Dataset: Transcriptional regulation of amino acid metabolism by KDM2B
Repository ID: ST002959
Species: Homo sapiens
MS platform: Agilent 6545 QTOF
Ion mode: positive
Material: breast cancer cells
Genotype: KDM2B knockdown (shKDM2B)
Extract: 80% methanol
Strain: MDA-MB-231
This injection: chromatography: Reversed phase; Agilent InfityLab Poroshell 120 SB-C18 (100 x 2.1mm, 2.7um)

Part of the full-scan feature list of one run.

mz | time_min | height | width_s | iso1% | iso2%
596.5600 | 7.67 | 1.7e5 | 10 | - | -
797.7462 | 7.67 | 1.4e5 | 5 | - | -
681.2112 | 7.68 | 1.1e6 | 6 | - | -
681.3545 | 7.68 | 8.7e5 | 5 | - | -
680.9246 | 7.68 | 8.1e5 | 6 | - | -
596.1854 | 7.68 | 5.7e5 | 5 | - | -
596.0611 | 7.68 | 5.2e5 | 5 | - | -
596.3098 | 7.68 | 4.2e5 | 5 | - | -
1191.1158 | 7.68 | 3.8e5 | 5 | 74 | -
260.1848 | 7.68 | 3.7e5 | 4 | - | -
680.7810 | 7.68 | 3.6e5 | 5 | - | -
955.8909 | 7.68 | 2.8e5 | 6 | - | -
598.0606 | 7.68 | 2.3e5 | 5 | - | -
595.8096 | 7.68 | 1.9e5 | 4 | - | -
796.7431 | 7.68 | 1.6e5 | 6 | - | -
1190.6103 | 7.68 | 1.5e5 | 4 | - | -
956.6929 | 7.69 | 5.1e5 | 5 | - | -
956.2930 | 7.70 | 8.5e5 | 6 | 12 | -
956.4895 | 7.70 | 7.6e5 | 6 | - | -
797.0787 | 7.70 | 6.0e5 | 6 | - | -
956.0899 | 7.70 | 5.7e5 | 6 | - | -
288.1799 | 7.70 | 5.2e5 | 38 | 14 | -
796.9087 | 7.70 | 4.3e5 | 6 | 106 | -
683.3535 | 7.70 | 3.2e5 | 5 | - | -
956.8923 | 7.70 | 3.1e5 | 6 | - | -
503.2814 | 7.70 | 2.8e5 | 4 | 20 | -
959.0968 | 7.70 | 2.1e5 | 4 | - | -
683.6393 | 7.70 | 2.0e5 | 4 | - | -
958.8926 | 7.70 | 1.7e5 | 4 | - | -
372.2220 | 7.70 | 1.6e5 | 5 | - | -
959.4940 | 7.70 | 1.6e5 | 4 | - | -
652.0284 | 7.70 | 1.5e5 | 4 | 116 | -
185.1643 | 7.70 | 1.4e5 | 8 | - | -
597.9354 | 7.70 | 1.4e5 | 5 | 72 | -
683.4977 | 7.71 | 2.5e5 | 5 | - | -
316.2112 | 7.71 | 2.4e5 | 13 | - | -
257.1853 | 7.71 | 1.7e5 | 11 | - | -
581.8203 | 7.72 | 2.8e5 | 3 | - | -
581.5695 | 7.72 | 2.4e5 | 4 | 83 | -
775.0915 | 7.72 | 2.3e5 | 4 | 114 | -
336.1913 | 7.72 | 2.2e5 | 4 | - | -
483.2255 | 7.74 | 4.7e5 | 5 | 26 | -
1130.5860 | 7.75 | 8.2e5 | 6 | 98 | -
1131.3424 | 7.75 | 7.4e5 | 6 | - | -
980.4989 | 7.75 | 2.0e5 | 5 | - | -
980.6985 | 7.75 | 1.7e5 | 6 | - | -
700.7873 | 7.75 | 1.7e5 | 5 | - | -
700.6432 | 7.75 | 1.5e5 | 6 | - | -
754.2299 | 7.76 | 1.4e6 | 6 | - | -
646.4815 | 7.76 | 1.4e6 | 6 | - | -
904.6713 | 7.76 | 1.3e6 | 6 | 20 | -
565.7987 | 7.76 | 1.3e6 | 6 | 51 | -
754.0628 | 7.76 | 1.2e6 | 6 | 96 | -
1130.8387 | 7.76 | 1.1e6 | 6 | 14 | -
566.1749 | 7.76 | 9.4e5 | 5 | - | -
646.9128 | 7.76 | 8.7e5 | 6 | - | -
905.2717 | 7.76 | 8.1e5 | 7 | - | -
754.5631 | 7.76 | 7.5e5 | 6 | - | -
565.6738 | 7.76 | 6.3e5 | 4 | - | -
905.4718 | 7.76 | 5.1e5 | 6 | - | -
647.0548 | 7.76 | 4.9e5 | 6 | - | -
904.4712 | 7.76 | 4.8e5 | 6 | - | -
527.1633 | 7.76 | 3.7e5 | 4 | - | -
592.3144 | 7.76 | 3.6e5 | 4 | - | -
647.1990 | 7.76 | 3.2e5 | 5 | - | -
593.5599 | 7.76 | 3.2e5 | 6 | - | -
1130.3390 | 7.76 | 2.9e5 | 6 | - | -
1185.8600 | 7.76 | 2.9e5 | 6 | - | -
139.0750 | 7.76 | 2.6e5 | 19 | - | -
341.1159 | 7.76 | 2.5e5 | 5 | - | -
526.9405 | 7.76 | 1.5e5 | 6 | - | -
959.0737 | 7.76 | 1.5e5 | 6 | - | -
817.0831 | 7.76 | 1.4e5 | 4 | 156 | -
1185.3566 | 7.77 | 1.1e6 | 6 | - | -
592.6827 | 7.77 | 9.8e5 | 6 | - | -
593.4335 | 7.77 | 7.8e5 | 5 | - | -
646.3402 | 7.77 | 5.6e5 | 5 | 18 | -
753.8947 | 7.77 | 4.1e5 | 6 | 50 | -
527.3860 | 7.77 | 2.9e5 | 6 | - | -
166.0861 | 7.77 | 1.9e5 | 93 | - | -
527.4982 | 7.77 | 1.8e5 | 6 | - | -
817.2497 | 7.77 | 1.8e5 | 6 | - | -
947.6857 | 7.78 | 1.4e6 | 6 | - | -
677.9220 | 7.78 | 1.4e6 | 6 | - | -
789.9080 | 7.78 | 1.4e6 | 6 | 60 | -
677.2069 | 7.78 | 1.3e6 | 6 | 23 | -
678.0668 | 7.78 | 6.7e5 | 6 | - | -
527.2744 | 7.78 | 3.2e5 | 6 | - | -
567.9238 | 7.78 | 3.0e5 | 5 | - | -
567.7984 | 7.78 | 2.3e5 | 7 | - | -
503.0433 | 7.78 | 1.8e5 | 5 | - | -
958.6703 | 7.78 | 1.7e5 | 6 | - | -
958.8695 | 7.78 | 1.7e5 | 6 | - | -
568.1741 | 7.78 | 1.7e5 | 6 | - | -
649.3409 | 7.78 | 1.5e5 | 6 | - | -
907.6717 | 7.78 | 1.5e5 | 6 | 78 | -
1134.5892 | 7.78 | 1.5e5 | 7 | - | -
1184.6096 | 7.80 | 1.4e6 | 6 | 119 | -
679.7800 | 7.80 | 6.5e5 | 6 | - | -
1184.3572 | 7.80 | 6.1e5 | 6 | - | -
595.0586 | 7.80 | 5.0e5 | 6 | - | -
394.1966 | 7.80 | 4.3e5 | 5 | 18 | -
595.3086 | 7.80 | 2.5e5 | 6 | - | -
566.4244 | 7.80 | 2.4e5 | 6 | - | -
680.0661 | 7.81 | 4.2e5 | 6 | - | -
527.0531 | 7.81 | 3.9e5 | 5 | - | -
584.9330 | 7.81 | 3.8e5 | 3 | 84 | -
648.7677 | 7.81 | 2.6e5 | 6 | - | -
680.2087 | 7.81 | 2.6e5 | 6 | - | -
648.9123 | 7.81 | 2.3e5 | 7 | - | -
876.8951 | 7.81 | 2.2e5 | 3 | 74 | -
596.6841 | 7.81 | 2.0e5 | 6 | - | -
595.4333 | 7.81 | 1.8e5 | 4 | - | -
951.0875 | 7.82 | 1.3e6 | 6 | 27 | -
951.6890 | 7.82 | 1.1e6 | 5 | - | -
792.9069 | 7.82 | 1.1e6 | 5 | 73 | -
792.7423 | 7.82 | 7.9e5 | 8 | 122 | -
951.8904 | 7.82 | 7.6e5 | 5 | - | -
594.9318 | 7.82 | 7.2e5 | 6 | - | -
679.9231 | 7.82 | 7.0e5 | 6 | - | -
954.2907 | 7.82 | 4.7e5 | 4 | - | -
594.6836 | 7.82 | 4.7e5 | 6 | 118 | -
954.0892 | 7.82 | 4.2e5 | 6 | 15 | -
908.4717 | 7.82 | 3.8e5 | 4 | - | -
907.8727 | 7.82 | 3.6e5 | 5 | - | -
908.0741 | 7.82 | 3.2e5 | 7 | - | -
795.2420 | 7.82 | 3.2e5 | 6 | - | -
954.4913 | 7.82 | 2.9e5 | 8 | - | -
756.7279 | 7.82 | 2.8e5 | 4 | 70 | -
908.2734 | 7.82 | 2.8e5 | 6 | - | -
649.0537 | 7.82 | 2.7e5 | 5 | - | -
568.0491 | 7.82 | 2.6e5 | 6 | - | -
795.4114 | 7.82 | 2.5e5 | 7 | - | -
681.7815 | 7.82 | 2.5e5 | 6 | - | -
756.8956 | 7.82 | 2.4e5 | 7 | 79 | -
681.9244 | 7.82 | 2.1e5 | 6 | - | -
795.5773 | 7.82 | 2.1e5 | 6 | - | -
1134.8370 | 7.82 | 1.9e5 | 5 | - | -
1188.6067 | 7.82 | 1.9e5 | 8 | 176 | -
1135.0892 | 7.82 | 1.7e5 | 7 | - | -
596.8095 | 7.82 | 1.6e5 | 8 | - | -
1188.3600 | 7.82 | 1.5e5 | 8 | 168 | -
910.8764 | 7.82 | 1.5e5 | 8 | - | -
950.8891 | 7.83 | 5.4e5 | 8 | - | -
594.8076 | 7.83 | 5.1e5 | 6 | - | -
679.6368 | 7.83 | 5.0e5 | 7 | - | -
357.0875 | 7.83 | 3.0e5 | 5 | - | -
954.6901 | 7.83 | 2.0e5 | 6 | - | -
466.0493 | 7.83 | 1.7e5 | 4 | - | -
435.0299 | 7.83 | 1.5e5 | 3 | - | -
792.5749 | 7.84 | 4.2e5 | 6 | 75 | -
682.0681 | 7.84 | 1.7e5 | 8 | - | -
679.3523 | 7.85 | 2.4e5 | 6 | - | -
375.2229 | 7.87 | 4.0e5 | 5 | - | -
679.4946 | 7.87 | 3.4e5 | 8 | - | -
950.6895 | 7.87 | 2.1e5 | 6 | - | -
817.3939 | 7.87 | 1.9e5 | 4 | 76 | -
594.5604 | 7.87 | 1.6e5 | 6 | - | -
524.2535 | 7.88 | 8.9e5 | 4 | 27 | -
446.2581 | 7.88 | 3.3e5 | 4 | - | -
371.2069 | 7.88 | 2.9e5 | 5 | 38 | -
277.1180 | 7.88 | 2.8e5 | 4 | - | -
792.4116 | 7.88 | 2.4e5 | 5 | - | -
412.2080 | 7.88 | 2.3e5 | 6 | 19 | -
366.2011 | 7.88 | 1.8e5 | 4 | - | -
415.2529 | 7.89 | 5.3e5 | 4 | 23 | -
460.3105 | 7.89 | 3.3e5 | 4 | 27 | -
476.2870 | 7.89 | 3.0e5 | 4 | - | -
540.2475 | 7.89 | 2.8e5 | 5 | 32 | -
277.6351 | 7.89 | 2.1e5 | 5 | - | -
275.1675 | 7.89 | 1.7e5 | 19 | - | -
186.9807 | 7.89 | 1.5e5 | 12 | - | -
294.9194 | 7.90 | 3.4e5 | 343 | - | -
302.1957 | 7.91 | 9.3e5 | 18 | 15 | -
320.1694 | 7.91 | 2.5e5 | 53 | - | -
155.1064 | 7.91 | 2.3e5 | 145 | - | -
316.1752 | 7.91 | 1.9e5 | 51 | - | -
286.1642 | 7.92 | 3.0e5 | 18 | 17 | -
314.1957 | 7.92 | 2.2e5 | 16 | 26 | -
344.2058 | 7.92 | 1.5e5 | 60 | - | -
527.2952 | 7.94 | 4.2e5 | 5 | - | -
527.0943 | 7.94 | 2.8e5 | 4 | - | -
252.5744 | 7.94 | 2.2e5 | 19 | 64 | -
439.5810 | 7.94 | 1.8e5 | 5 | 40 | -
274.1644 | 7.95 | 1.2e6 | 19 | - | -
658.8686 | 7.95 | 3.8e5 | 5 | - | -
527.4960 | 7.95 | 3.3e5 | 4 | - | -
658.6163 | 7.95 | 3.2e5 | 4 | 81 | -
527.6971 | 7.95 | 1.8e5 | 6 | - | -
659.3697 | 7.95 | 1.5e5 | 4 | - | -
217.1064 | 7.96 | 5.5e5 | 5 | - | -
234.1333 | 7.96 | 4.3e5 | 6 | - | -
276.1797 | 7.96 | 3.5e5 | 65 | - | -
620.0356 | 7.97 | 1.4e6 | 6 | 116 | -
991.7126 | 7.97 | 1.9e5 | 7 | - | -
255.1222 | 7.97 | 1.5e5 | 31 | - | -
987.9101 | 7.98 | 4.4e5 | 5 | 37 | -
465.5277 | 7.98 | 3.0e5 | 4 | - | -
706.0824 | 7.98 | 2.9e5 | 6 | - | -
465.2774 | 7.98 | 2.9e5 | 4 | 57 | -
991.5128 | 7.98 | 2.0e5 | 6 | - | -
991.1113 | 7.98 | 2.0e5 | 6 | 44 | -
823.2607 | 7.98 | 1.8e5 | 4 | - | -
706.5114 | 7.98 | 1.6e5 | 4 | - | -
987.7115 | 7.98 | 1.5e5 | 4 | - | -
186.1120 | 8.00 | 8.3e5 | 5 | - | -
231.1699 | 8.00 | 8.0e5 | 5 | - | -
113.0598 | 8.00 | 7.2e5 | 6 | - | -
285.6094 | 8.00 | 6.8e5 | 18 | - | -
988.1099 | 8.00 | 5.9e5 | 5 | 9 | -
988.3144 | 8.00 | 5.0e5 | 4 | - | -
823.5919 | 8.00 | 4.8e5 | 4 | 74 | -
823.4283 | 8.00 | 3.7e5 | 5 | 118 | -
233.1855 | 8.00 | 3.6e5 | 6 | - | -
706.2260 | 8.00 | 3.5e5 | 5 | - | -
188.1277 | 8.00 | 3.4e5 | 12 | 22 | -
988.5140 | 8.00 | 3.4e5 | 6 | - | -
705.9375 | 8.00 | 2.6e5 | 4 | - | -
988.7129 | 8.00 | 2.3e5 | 4 | - | -
617.9470 | 8.00 | 2.2e5 | 6 | - | -
618.0744 | 8.00 | 2.1e5 | 4 | - | -
706.3693 | 8.00 | 2.1e5 | 5 | - | -
618.1981 | 8.00 | 1.8e5 | 4 | - | -
826.2606 | 8.00 | 1.7e5 | 7 | 94 | -
667.0926 | 8.00 | 1.6e5 | 3 | - | -
617.8232 | 8.00 | 1.4e5 | 4 | 96 | -
120.0808 | 8.01 | 3.4e5 | 5 | - | -
991.3124 | 8.01 | 2.3e5 | 6 | - | -
803.3923 | 8.02 | 1.7e5 | 5 | 81 | -
457.2527 | 8.03 | 3.0e5 | 4 | 57 | -
427.9108 | 8.03 | 2.0e5 | 17 | 19 | -
285.9439 | 8.04 | 4.8e5 | 16 | - | -
369.2289 | 8.05 | 2.1e5 | 4 | 69 | -
553.3397 | 8.05 | 1.9e5 | 4 | 57 | -
177.1116 | 8.07 | 2.3e5 | 4 | - | -
688.2956 | 8.07 | 1.8e5 | 5 | 34 | -
216.1486 | 8.07 | 1.4e5 | 15 | - | -
308.7901 | 8.08 | 1.5e5 | 13 | 39 | -
848.3822 | 8.11 | 7.0e5 | 4 | 74 | -
346.1856 | 8.11 | 1.9e5 | 74 | - | -
332.1695 | 8.11 | 1.9e5 | 10 | - | -
364.2317 | 8.13 | 2.5e5 | 21 | - | -
382.1786 | 8.13 | 1.8e5 | 4 | 16 | -
213.1118 | 8.13 | 1.4e5 | 27 | - | -
279.1694 | 8.14 | 1.3e6 | 4 | - | -
410.1735 | 8.14 | 7.2e5 | 5 | 22 | -
212.5982 | 8.14 | 4.5e5 | 5 | - | -
424.1887 | 8.14 | 1.6e5 | 5 | 24 | -
231.1224 | 8.15 | 1.8e5 | 11 | - | -
416.2479 | 8.17 | 1.8e5 | 4 | - | -
236.1122 | 8.18 | 9.8e5 | 5 | 7 | -
264.1434 | 8.18 | 3.8e5 | 5 | - | -
481.2099 | 8.18 | 2.8e5 | 4 | 30 | -
602.3195 | 8.18 | 2.2e5 | 4 | 90 | -
258.1520 | 8.18 | 2.0e5 | 3 | 31 | -
475.2389 | 8.20 | 3.1e5 | 4 | 26 | -
266.1591 | 8.20 | 2.0e5 | 35 | - | -
269.1378 | 8.20 | 1.5e5 | 26 | - | -
840.5674 | 8.22 | 2.7e5 | 8 | - | -
784.6610 | 8.23 | 1.8e5 | 9 | - | -
735.6205 | 8.23 | 1.7e5 | 6 | - | -
599.3454 | 8.24 | 4.5e5 | 5 | 75 | -
306.2264 | 8.24 | 2.4e5 | 7 | - | -
735.7478 | 8.24 | 2.0e5 | 5 | - | -
840.7809 | 8.24 | 1.6e5 | 7 | - | -
607.3123 | 8.24 | 1.6e5 | 5 | 70 | -
257.1850 | 8.26 | 5.5e5 | 6 | - | -
218.1382 | 8.26 | 4.0e5 | 33 | - | -
905.1486 | 8.26 | 1.5e5 | 11 | - | -
784.5284 | 8.27 | 2.1e5 | 8 | - | -
358.7124 | 8.27 | 1.5e5 | 4 | 35 | -
392.1615 | 8.29 | 6.1e5 | 4 | 21 | -
529.2294 | 8.29 | 3.9e5 | 4 | 28 | -
459.2794 | 8.29 | 3.9e5 | 4 | 24 | -
332.1695 | 8.29 | 2.3e5 | 6 | - | -
504.3378 | 8.29 | 2.0e5 | 4 | 21 | -
784.7968 | 8.29 | 2.0e5 | 6 | - | -
490.2841 | 8.29 | 1.8e5 | 4 | 26 | -
520.3136 | 8.29 | 1.7e5 | 4 | 25 | -
292.1744 | 8.30 | 1.8e5 | 43 | - | -
757.7178 | 8.32 | 1.5e5 | 3 | - | -
451.2549 | 8.33 | 2.1e5 | 4 | 28 | -
571.2959 | 8.33 | 1.8e5 | 5 | 54 | -
649.6163 | 8.33 | 1.7e5 | 5 | - | -
226.1582 | 8.35 | 5.5e5 | 6 | - | -
249.7446 | 8.36 | 1.9e5 | 55 | - | -
309.2822 | 8.36 | 1.4e5 | 5 | 28 | -
290.1953 | 8.37 | 5.3e5 | 22 | 17 | -
948.4603 | 8.37 | 1.9e5 | 4 | - | -
948.2120 | 8.37 | 1.6e5 | 4 | - | -
559.5530 | 8.37 | 1.5e5 | 5 | - | -
745.4013 | 8.39 | 5.2e5 | 4 | 118 | -
313.1537 | 8.39 | 3.7e5 | 4 | 27 | -
182.1900 | 8.39 | 2.6e5 | 5 | - | -
111.0806 | 8.39 | 2.4e5 | 45 | - | -
332.3225 | 8.40 | 9.7e5 | 62 | 34 | -
276.1438 | 8.40 | 6.3e5 | 13 | - | -
546.3074 | 8.40 | 4.9e5 | 4 | 79 | -
249.4936 | 8.40 | 4.7e5 | 64 | - | -
364.2219 | 8.40 | 2.3e5 | 4 | - | -
497.4791 | 8.40 | 2.0e5 | 52 | 73 | -
460.1199 | 8.40 | 1.4e5 | 5 | - | -
304.1747 | 8.41 | 6.9e5 | 16 | 15 | -
555.6443 | 8.41 | 2.2e5 | 5 | 102 | -
684.7847 | 8.42 | 1.9e5 | 6 | 89 | -
692.7829 | 8.42 | 1.7e5 | 3 | 76 | -
438.2297 | 8.43 | 2.6e5 | 5 | 22 | -
204.1224 | 8.46 | 1.1e6 | 6 | 9 | -
192.1225 | 8.46 | 3.0e5 | 15 | - | -
948.7065 | 8.46 | 2.7e5 | 4 | - | -
203.1273 | 8.46 | 2.0e5 | 21 | - | -
948.9609 | 8.46 | 1.5e5 | 5 | - | -
549.5301 | 8.47 | 1.5e5 | 4 | - | -
549.7805 | 8.47 | 1.5e5 | 4 | - | -
249.2429 | 8.49 | 7.0e5 | 72 | - | -
201.1118 | 8.49 | 1.9e5 | 26 | - | -
136.0616 | 8.50 | 2.7e5 | 50 | - | -
235.1686 | 8.50 | 1.9e5 | 130 | - | -
215.1274 | 8.50 | 1.5e5 | 48 | - | -
128.1068 | 8.52 | 6.4e5 | 16 | - | -
176.1431 | 8.52 | 2.5e5 | 69 | - | -
139.1114 | 8.52 | 1.6e5 | 13 | - | -
331.9881 | 8.53 | 1.4e6 | 66 | 7 | -
129.0908 | 8.53 | 1.5e5 | 93 | - | -
112.1121 | 8.53 | 1.5e5 | 120 | - | -
136.0213 | 8.54 | 2.7e5 | 9 | - | -
109.1013 | 8.55 | 6.4e5 | 6 | - | -
589.9839 | 8.56 | 1.6e5 | 4 | 59 | -
325.2078 | 8.56 | 1.5e5 | 5 | - | -
657.7288 | 8.59 | 4.5e5 | 4 | 112 | -
336.2005 | 8.59 | 2.0e5 | 17 | - | -
493.5491 | 8.59 | 1.4e5 | 4 | 77 | -
493.7987 | 8.59 | 1.4e5 | 4 | 33 | -
332.2062 | 8.60 | 3.9e5 | 32 | - | -
299.6249 | 8.60 | 2.2e5 | 32 | - | -
406.2429 | 8.60 | 1.7e5 | 16 | - | -
360.2372 | 8.61 | 3.4e5 | 6 | 24 | -
420.3185 | 8.61 | 2.8e5 | 528 | - | -
575.1293 | 8.61 | 2.4e5 | 4 | 37 | -
127.0387 | 8.61 | 2.1e5 | 30 | - | -
434.2733 | 8.61 | 1.9e5 | 14 | 23 | -
464.3720 | 8.62 | 4.4e5 | 265 | 31 | 7
401.6765 | 8.62 | 1.4e5 | 4 | - | -
530.2618 | 8.63 | 3.4e5 | 4 | 99 | -
794.8912 | 8.63 | 2.8e5 | 4 | 104 | -
288.1950 | 8.63 | 2.6e5 | 57 | - | -
113.0960 | 8.63 | 1.9e5 | 4 | - | -
197.0102 | 8.63 | 1.6e5 | 20 | - | -
366.1746 | 8.65 | 2.1e5 | 4 | 12 | -
534.3119 | 8.65 | 1.5e5 | 5 | 24 | -
548.3625 | 8.65 | 1.5e5 | 4 | - | -
549.9117 | 8.66 | 4.8e5 | 6 | - | -
687.1394 | 8.66 | 4.5e5 | 6 | 44 | -
181.9867 | 8.66 | 4.4e5 | 26 | - | -
550.1135 | 8.66 | 4.1e5 | 5 | - | -
160.0051 | 8.66 | 3.8e5 | 95 | - | -
232.1538 | 8.66 | 3.3e5 | 28 | - | -
686.8876 | 8.66 | 3.3e5 | 4 | 113 | -
549.7119 | 8.66 | 2.7e5 | 6 | 19 | -
503.3055 | 8.66 | 2.7e5 | 4 | 20 | -
458.4274 | 8.66 | 2.3e5 | 4 | 43 | -
550.3125 | 8.66 | 1.9e5 | 6 | - | -
471.2813 | 8.68 | 2.3e5 | 5 | 22 | -
320.2058 | 8.69 | 2.3e5 | 45 | - | -
190.1069 | 8.69 | 2.0e5 | 5 | - | -
194.1172 | 8.72 | 4.9e5 | 342 | - | -
382.0977 | 8.72 | 3.8e5 | 4 | 35 | -
761.1930 | 8.72 | 3.4e5 | 4 | 46 | 19
274.2008 | 8.73 | 7.7e5 | 10 | 15 | -
246.1693 | 8.74 | 7.6e5 | 11 | 13 | -
238.1068 | 8.74 | 6.3e5 | 4 | - | -
229.1430 | 8.74 | 1.9e5 | 13 | - | -
330.1900 | 8.74 | 1.8e5 | 92 | - | -
595.8026 | 8.76 | 2.1e5 | 4 | - | -
276.1437 | 8.78 | 4.7e5 | 14 | 11 | -
366.1746 | 8.78 | 3.8e5 | 5 | 18 | -
350.2066 | 8.78 | 2.3e5 | 4 | 18 | -
197.0061 | 8.78 | 1.5e5 | 6 | - | -
157.1332 | 8.79 | 3.0e5 | 214 | - | -
481.1748 | 8.79 | 1.5e5 | 4 | - | -
143.1064 | 8.80 | 3.2e5 | 7 | - | -
182.0230 | 8.81 | 4.1e5 | 7 | - | -
344.2540 | 8.81 | 2.7e5 | 4 | 22 | -
346.2215 | 8.81 | 1.9e5 | 23 | - | -
197.0101 | 8.81 | 1.5e5 | 8 | - | -
380.1635 | 8.82 | 8.4e5 | 5 | - | -
373.2433 | 8.82 | 7.8e5 | 5 | - | -
659.6542 | 8.82 | 2.7e5 | 4 | 96 | -
664.9860 | 8.82 | 1.7e5 | 5 | 79 | -
625.9716 | 8.82 | 1.7e5 | 4 | 98 | -
335.1051 | 8.84 | 8.6e5 | 5 | 18 | 6
160.0425 | 8.84 | 8.3e5 | 4 | - | -
272.1305 | 8.84 | 7.0e5 | 4 | 19 | -
390.2112 | 8.87 | 1.7e5 | 39 | - | -
418.2423 | 8.88 | 1.8e5 | 19 | - | -
272.0336 | 8.90 | 4.0e5 | 4 | - | -
240.0075 | 8.90 | 3.4e5 | 5 | - | -
97.0651 | 8.90 | 2.6e5 | 238 | - | -
241.0152 | 8.90 | 1.4e5 | 4 | - | -
360.2370 | 8.91 | 1.8e5 | 18 | - | -
